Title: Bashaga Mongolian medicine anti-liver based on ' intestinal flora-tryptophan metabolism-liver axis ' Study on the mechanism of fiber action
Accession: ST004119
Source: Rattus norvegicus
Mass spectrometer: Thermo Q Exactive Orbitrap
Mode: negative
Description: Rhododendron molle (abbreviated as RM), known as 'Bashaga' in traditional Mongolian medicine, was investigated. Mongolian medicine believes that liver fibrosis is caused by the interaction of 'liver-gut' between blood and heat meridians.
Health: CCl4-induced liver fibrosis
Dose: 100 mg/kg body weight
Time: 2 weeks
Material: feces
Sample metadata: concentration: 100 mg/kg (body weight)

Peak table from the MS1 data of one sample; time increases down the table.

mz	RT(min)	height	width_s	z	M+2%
524.287	4.70	1.1e5	24	-	-
571.347	4.70	9.5e4	9	-	-
535.291	4.70	9.4e4	9	-	-
486.295	4.70	9.4e4	11	-	-
621.197	4.70	8.1e4	9	-	-
525.289	4.74	2.8e5	15	-	-
417.264	4.74	1.8e5	35	-	-
547.294	4.74	1.6e5	15	-	-
321.170	4.74	1.2e5	48	-	-
373.169	4.78	4.6e5	17	-	-
279.614	4.78	3.9e5	24	2	-
459.275	4.78	3.6e5	15	-	-
542.315	4.78	2.8e5	17	-	-
379.249	4.78	2.4e5	13	-	-
459.093	4.78	1.9e5	9	-	-
201.801	4.78	1.8e5	52	-	-
597.234	4.78	1.7e5	6	-	-
554.323	4.78	1.6e5	9	-	-
255.822	4.78	1.1e5	37	-	-
793.302	4.78	8.4e4	9	-	-
369.091	4.81	3.1e5	9	-	-
511.273	4.81	2.3e5	17	-	-
167.143	4.81	2.0e5	9	-	-
581.202	4.81	1.9e5	13	-	-
523.363	4.81	1.7e5	32	-	-
644.198	4.81	1.6e5	11	-	-
540.319	4.81	6.6e4	17	-	-
339.217	4.81	6.5e4	33	-	-
211.133	4.85	3.4e5	11	-	-
393.264	4.85	3.1e5	11	-	-
359.280	4.85	3.0e5	13	-	-
339.127	4.85	2.4e5	7	-	-
462.322	4.85	2.1e5	19	-	-
571.324	4.85	2.1e5	13	-	-
478.325	4.85	2.1e5	46	-	-
346.059	4.85	2.1e5	9	-	-
554.347	4.85	1.9e5	9	-	-
399.237	4.85	1.7e5	41	-	-
588.314	4.85	1.7e5	9	-	-
431.349	4.85	1.7e5	7	-	-
675.306	4.85	1.7e5	17	-	-
683.246	4.85	1.4e5	9	-	-
171.019	4.85	1.3e5	145	-	-
593.333	4.85	1.1e5	24	-	-
669.259	4.85	1.1e5	13	-	-
375.217	4.85	1.1e5	15	-	-
417.230	4.85	9.6e4	15	-	-
693.256	4.85	9.6e4	9	-	-
213.882	4.85	7.6e4	37	-	-
429.195	4.85	6.9e4	17	-	-
394.231	4.85	5.2e4	41	-	-
526.247	4.89	5.2e5	9	-	-
543.313	4.89	3.1e5	11	1	-
299.186	4.89	2.8e5	11	-	-
685.253	4.89	2.3e5	17	-	-
394.244	4.89	1.7e5	17	-	-
566.286	4.89	1.6e5	15	-	-
395.207	4.89	8.2e4	28	-	-
207.930	4.89	8.1e4	37	-	-
160.039	4.89	6.0e4	20	-	-
535.363	4.92	4.5e5	11	1	-
539.304	4.92	3.7e5	35	-	-
333.207	4.92	2.9e5	9	-	-
335.222	4.92	1.9e5	11	-	-
552.317	4.92	1.6e5	7	-	-
479.098	4.92	1.6e5	13	-	-
514.338	4.92	8.4e4	9	-	-
465.195	4.92	7.5e4	20	-	-
479.264	4.92	5.4e4	11	-	-
253.144	4.96	3.6e5	37	1	-
443.256	4.96	3.2e5	9	1	-
492.258	4.96	2.8e5	9	1	-
287.092	4.96	2.7e5	9	-	-
224.803	4.96	2.6e5	28	-	-
535.273	4.96	2.0e5	11	-	-
570.199	4.96	1.9e5	11	-	-
525.307	4.96	1.5e5	9	-	-
596.192	4.96	1.4e5	9	-	-
813.550	4.96	1.4e5	9	-	-
397.259	4.96	1.3e5	13	-	-
549.288	4.96	1.0e5	9	-	-
559.348	4.96	9.7e4	30	-	-
569.277	4.96	9.6e4	11	-	-
520.335	4.96	8.4e4	17	-	-
287.186	4.96	5.9e4	28	-	-
381.191	4.96	5.6e4	22	-	-
517.282	4.96	5.6e4	15	-	-
527.358	4.96	5.0e4	48	-	-
214.874	4.96	3.2e4	11	-	-
371.153	4.96	2.8e4	11	-	-
551.303	4.99	2.5e5	24	-	-
391.249	4.99	2.5e5	9	-	-
369.137	4.99	2.0e5	13	-	-
470.275	4.99	1.8e5	11	-	-
226.801	4.99	1.7e5	46	-	-
439.252	4.99	1.6e5	15	-	-
547.328	4.99	1.4e5	11	-	-
567.223	4.99	1.3e5	13	-	-
415.234	4.99	1.2e5	11	-	-
510.252	4.99	1.2e5	9	-	-
401.199	4.99	1.1e5	17	-	-
467.327	4.99	1.0e5	13	-	-
363.254	4.99	8.6e4	13	-	-
193.815	4.99	7.9e4	37	-	-
324.190	4.99	7.3e4	9	-	-
316.739	4.99	5.9e4	26	-	-
515.321	4.99	4.8e4	11	-	-
293.139	5.03	3.7e5	11	-	-
466.300	5.03	3.3e5	11	1	-
343.212	5.03	2.7e5	13	-	-
349.238	5.03	2.5e5	9	1	-
337.202	5.03	2.2e5	11	-	-
279.796	5.03	1.4e5	50	-	-
237.113	5.03	1.3e5	9	-	-
271.155	5.03	1.3e5	13	-	-
257.819	5.03	9.6e4	37	-	-
725.459	5.03	7.9e4	11	-	-
144.942	5.03	4.0e4	18	-	-
566.333	5.07	2.9e5	9	-	-
433.295	5.07	2.2e5	11	-	-
222.829	5.07	1.7e5	44	-	-
429.264	5.07	1.7e5	9	-	-
235.926	5.07	1.1e5	84	-	-
257.176	5.07	9.7e4	11	-	-
381.264	5.07	9.4e4	20	-	-
440.211	5.07	8.7e4	11	-	-
837.332	5.07	8.0e4	13	-	-
431.280	5.07	7.4e4	20	-	-
720.357	5.10	3.9e5	9	-	-
285.207	5.10	2.3e5	11	-	-
323.153	5.10	2.2e5	11	-	-
611.345	5.10	1.5e5	28	-	-
331.155	5.10	1.5e5	11	-	-
405.192	5.10	1.2e5	9	-	-
376.297	5.10	1.2e5	7	-	-
401.233	5.10	7.8e4	11	-	-
219.845	5.10	6.7e4	9	-	-
558.309	5.10	6.1e4	7	-	-
511.364	5.10	5.6e4	28	-	-
571.293	5.10	5.3e4	11	-	-
176.836	5.10	5.3e4	28	-	-
326.205	5.10	3.8e4	17	-	-
420.229	5.14	3.5e5	9	-	-
471.275	5.14	2.9e5	11	-	-
149.912	5.14	2.3e5	28	-	-
509.145	5.14	2.1e5	7	-	-
431.243	5.14	2.1e5	11	-	-
223.170	5.14	2.0e5	7	-	-
466.233	5.14	1.5e5	9	-	-
247.892	5.14	6.0e4	15	-	-
215.165	5.14	4.5e4	28	-	-
495.278	5.14	3.5e4	17	-	-
541.336	5.14	3.4e4	15	-	-
225.055	5.18	2.4e5	9	-	-
396.215	5.18	2.0e5	9	-	-
498.250	5.18	1.7e5	15	-	-
225.926	5.18	1.5e5	50	-	-
529.319	5.18	1.3e5	17	-	-
570.317	5.18	1.3e5	13	-	-
240.902	5.18	1.2e5	48	-	-
537.379	5.18	1.0e5	15	-	-
425.166	5.18	5.7e4	13	-	-
336.859	5.18	5.3e4	28	-	-
123.893	5.18	4.1e4	15	-	-
245.894	5.21	3.6e5	26	-	-
471.242	5.21	3.2e5	13	1	-
449.185	5.21	3.0e5	11	-	-
103.919	5.21	2.3e5	30	-	-
188.894	5.21	1.9e5	35	-	-
327.181	5.21	1.9e5	13	-	-
385.205	5.21	1.7e5	13	1	-
566.286	5.21	1.6e5	13	-	-
545.314	5.21	1.2e5	11	-	-
432.248	5.21	1.2e5	11	-	-
306.815	5.21	1.1e5	30	-	-
215.880	5.21	1.0e5	44	-	-
303.109	5.21	1.0e5	24	-	-
335.186	5.21	9.4e4	15	-	-
413.200	5.21	8.9e4	13	-	-
178.833	5.21	6.4e4	17	-	-
494.357	5.21	5.4e4	13	-	-
307.856	5.21	5.4e4	33	-	-
524.305	5.25	3.4e5	9	1	-
213.916	5.25	3.2e5	28	-	-
239.903	5.25	3.2e5	24	-	-
335.223	5.25	2.6e5	11	-	-
457.282	5.25	2.2e5	13	-	-
431.184	5.25	1.9e5	9	-	-
221.118	5.25	1.9e5	7	-	-
395.153	5.25	1.7e5	9	-	-
193.910	5.25	1.6e5	22	-	-
376.216	5.25	1.4e5	13	-	-
241.144	5.25	1.2e5	24	-	-
543.263	5.25	1.1e5	22	-	-
457.365	5.25	1.1e5	9	-	-
120.897	5.25	1.0e5	52	-	-
498.352	5.25	1.0e5	35	-	-
166.891	5.25	1.0e5	52	-	-
469.261	5.25	8.0e4	9	-	-
104.927	5.25	7.8e4	33	-	-
425.219	5.25	7.2e4	13	-	-
554.286	5.25	6.6e4	7	-	-
554.345	5.25	6.0e4	13	-	-
252.777	5.25	5.2e4	39	-	-
209.948	5.29	1.4e5	26	-	-
619.256	5.29	1.1e5	11	-	-
542.316	5.29	9.8e4	13	-	-
357.264	5.29	7.6e4	33	-	-
591.318	5.32	3.5e5	11	1	-
212.884	5.32	2.2e5	61	-	-
488.310	5.32	2.0e5	13	-	-
483.206	5.32	1.1e5	9	-	-
169.886	5.32	4.3e4	20	-	-
357.174	5.36	3.4e5	11	1	-
777.312	5.36	2.6e5	9	1	-
600.279	5.36	6.4e4	9	-	-
242.899	5.36	6.3e4	20	-	-
337.238	5.36	5.5e4	26	-	-
647.251	5.36	5.4e4	11	-	-
146.922	5.36	5.4e4	50	-	-
498.289	5.39	4.3e5	11	-	-
667.253	5.39	3.3e5	11	1	-
640.234	5.39	3.0e5	11	1	34
255.160	5.39	2.9e5	20	-	-
535.237	5.39	2.8e5	11	-	-
651.411	5.39	2.5e5	9	-	-
633.272	5.39	2.4e5	9	1	-
251.092	5.39	2.4e5	9	-	-
243.160	5.39	2.2e5	9	-	-
179.107	5.39	2.0e5	9	-	-
520.327	5.39	2.0e5	9	-	-
521.258	5.39	2.0e5	13	-	-
285.126	5.39	1.8e5	11	-	-
586.299	5.39	1.4e5	17	-	-
556.333	5.39	1.4e5	11	-	-
573.325	5.39	1.3e5	13	-	-
460.216	5.39	9.8e4	9	-	-
440.211	5.39	9.4e4	11	-	-
654.212	5.39	8.9e4	22	-	-
307.155	5.39	8.8e4	24	-	-
650.261	5.39	8.7e4	17	-	-
383.223	5.39	7.4e4	13	-	-
681.231	5.39	7.3e4	9	-	-
617.299	5.39	6.4e4	17	-	-
563.267	5.39	5.7e4	15	-	-
457.296	5.43	4.1e5	13	1	-
317.066	5.43	1.4e5	9	-	-
146.960	5.43	1.0e5	169	-	-
311.222	5.43	8.1e4	41	-	-
520.291	5.43	6.8e4	11	-	-
176.034	5.43	5.4e4	28	-	-
148.969	5.43	4.2e4	15	-	-
159.877	5.47	1.2e5	65	-	-
402.312	5.47	1.1e5	9	-	-
483.296	5.47	8.8e4	67	-	-
180.899	5.47	6.0e4	20	-	-
229.180	5.47	5.6e4	24	-	-
325.165	5.47	5.5e4	13	-	-
525.380	5.47	5.1e4	20	-	-
572.320	5.50	4.5e5	15	-	-
399.184	5.50	3.9e5	13	1	-
503.232	5.50	3.5e5	9	-	-
349.202	5.50	2.7e5	11	-	-
383.207	5.50	1.6e5	11	-	-
153.899	5.50	1.6e5	17	-	-
180.918	5.50	1.4e5	30	-	-
126.880	5.50	1.1e5	13	-	-
570.364	5.50	8.9e4	17	-	-
492.258	5.50	8.6e4	17	-	-
431.280	5.50	8.3e4	15	-	-
457.258	5.50	7.8e4	32	-	-
572.198	5.50	6.7e4	11	-	-
123.901	5.50	6.4e4	17	-	-
136.908	5.50	6.4e4	13	-	-
547.327	5.50	6.0e4	15	-	-
178.915	5.50	5.6e4	13	-	-
549.253	5.50	5.3e4	11	-	-
683.145	5.50	5.2e4	13	-	-
586.359	5.50	4.7e4	13	-	-
465.322	5.54	5.3e5	21	1	-
174.955	5.54	4.8e5	184	-	-
553.245	5.54	2.4e5	9	-	-
552.127	5.54	2.0e5	19	-	-
191.945	5.54	1.9e5	56	-	-
401.200	5.54	1.8e5	11	-	-
433.295	5.54	1.7e5	11	-	-
554.123	5.54	1.7e5	21	-	-
468.260	5.54	1.4e5	11	-	-
259.191	5.54	1.4e5	9	-	-
351.184	5.54	1.3e5	7	-	-
438.240	5.54	1.2e5	9	-	-
546.173	5.54	1.2e5	9	-	-
486.294	5.54	1.2e5	15	-	-
526.302	5.54	1.2e5	21	-	-
129.974	5.54	1.0e5	30	-	-
582.212	5.54	8.5e4	21	-	-
319.155	5.54	7.9e4	9	-	-
470.276	5.54	7.5e4	11	-	-
622.192	5.54	7.0e4	9	-	-
392.183	5.54	6.8e4	11	-	-
568.349	5.54	6.1e4	28	-	-
356.047	5.54	5.7e4	22	-	-
333.207	5.54	5.6e4	11	-	-
552.202	5.54	5.6e4	13	-	-
586.322	5.54	4.5e4	11	-	-
155.896	5.54	4.5e4	11	-	-
393.265	5.54	4.4e4	20	-	-
533.348	5.57	3.6e5	13	1	-
535.364	5.57	2.7e5	19	1	-
391.155	5.57	1.9e5	9	-	-
581.200	5.57	1.1e5	23	-	-
433.223	5.57	7.6e4	15	-	-
119.946	5.57	4.2e4	20	-	-
419.243	5.61	2.1e5	11	-	-
495.296	5.61	1.9e5	15	-	-
485.290	5.65	5.1e5	17	-	-
555.329	5.65	4.8e5	8	-	-
405.195	5.65	2.0e5	19	-	-
587.326	5.65	1.9e5	13	-	-
401.087	5.65	1.9e5	8	-	-
555.208	5.65	1.6e5	19	-	-
948.465	5.65	1.6e5	15	-	-
335.186	5.65	7.7e4	11	-	-
469.296	5.65	7.7e4	39	-	-
328.052	5.65	7.6e4	24	-	-
479.264	5.65	6.7e4	39	-	-
521.242	5.68	4.7e5	10	-	-
427.261	5.68	4.5e5	10	-	-
135.970	5.68	4.5e5	28	-	-
325.184	5.68	4.4e5	10	-	-
523.273	5.68	4.3e5	8	-	-
580.197	5.68	3.9e5	26	-	-
525.288	5.68	3.8e5	13	-	-
578.218	5.68	3.8e5	10	1	-
535.220	5.68	3.8e5	13	-	-
867.529	5.68	3.7e5	10	1	-
375.184	5.68	3.6e5	10	-	-
112.984	5.68	3.6e5	11	-	-
517.316	5.68	3.5e5	10	-	-
509.311	5.68	3.5e5	10	-	-
516.307	5.68	3.5e5	10	-	-
491.338	5.68	3.4e5	56	1	-
475.246	5.68	3.3e5	10	-	-
719.412	5.68	3.2e5	8	-	-
527.263	5.68	3.1e5	10	-	-
865.618	5.68	3.1e5	11	1	-
479.338	5.68	3.1e5	54	-	-
513.288	5.68	3.0e5	10	-	-
522.245	5.68	3.0e5	6	-	-
591.318	5.68	2.9e5	8	-	-
881.505	5.68	2.9e5	15	-	-
529.283	5.68	2.7e5	19	-	-
555.353	5.68	2.7e5	11	1	-
397.168	5.68	2.7e5	10	-	-
873.546	5.68	2.7e5	6	-	-
509.348	5.68	2.6e5	76	-	-
557.314	5.68	2.6e5	10	-	-
657.457	5.68	2.5e5	8	-	-
555.299	5.68	2.5e5	10	-	-
231.931	5.68	2.4e5	8	-	-
311.150	5.68	2.4e5	10	-	-
924.502	5.68	2.4e5	8	1	-
655.441	5.68	2.3e5	11	-	-
439.180	5.68	2.3e5	10	-	-
543.298	5.68	2.2e5	11	-	-
443.280	5.68	2.1e5	21	-	-
557.369	5.68	2.1e5	13	-	-
465.285	5.68	2.1e5	15	-	-
457.280	5.68	2.1e5	13	-	-
527.304	5.68	1.9e5	10	-	-
103.332	5.68	1.8e5	10	-	-
467.301	5.68	1.8e5	8	-	-
371.150	5.68	1.7e5	8	-	-
495.369	5.68	1.1e5	13	-	-
455.279	5.68	9.5e4	21	-	-
863.602	5.68	9.5e4	30	-	-
551.323	5.68	8.9e4	21	-	-
377.270	5.68	8.7e4	15	-	-
549.104	5.72	4.8e5	8	-	-
423.184	5.72	4.7e5	8	-	-
265.144	5.72	3.4e5	6	-	-
527.267	5.72	3.3e5	17	-	-
951.488	5.72	2.9e5	10	1	-
417.195	5.72	2.7e5	6	-	-
260.021	5.72	2.6e5	8	-	-
505.265	5.72	2.5e5	15	-	-
585.309	5.72	2.5e5	8	-	-
541.283	5.72	2.4e5	15	-	-
409.171	5.72	2.3e5	13	-	-
841.617	5.72	2.3e5	10	-	-
511.273	5.72	2.2e5	13	-	-
490.325	5.72	2.0e5	19	-	-
900.491	5.72	1.9e5	10	-	-
103.334	5.72	1.6e5	10	-	-
585.400	5.72	1.6e5	23	-	-
321.170	5.72	1.6e5	10	-	-
525.252	5.72	1.1e5	15	-	-
397.259	5.72	9.7e4	15	-	-
527.187	5.75	5.3e5	13	1	29
554.204	5.75	4.6e5	21	-	-
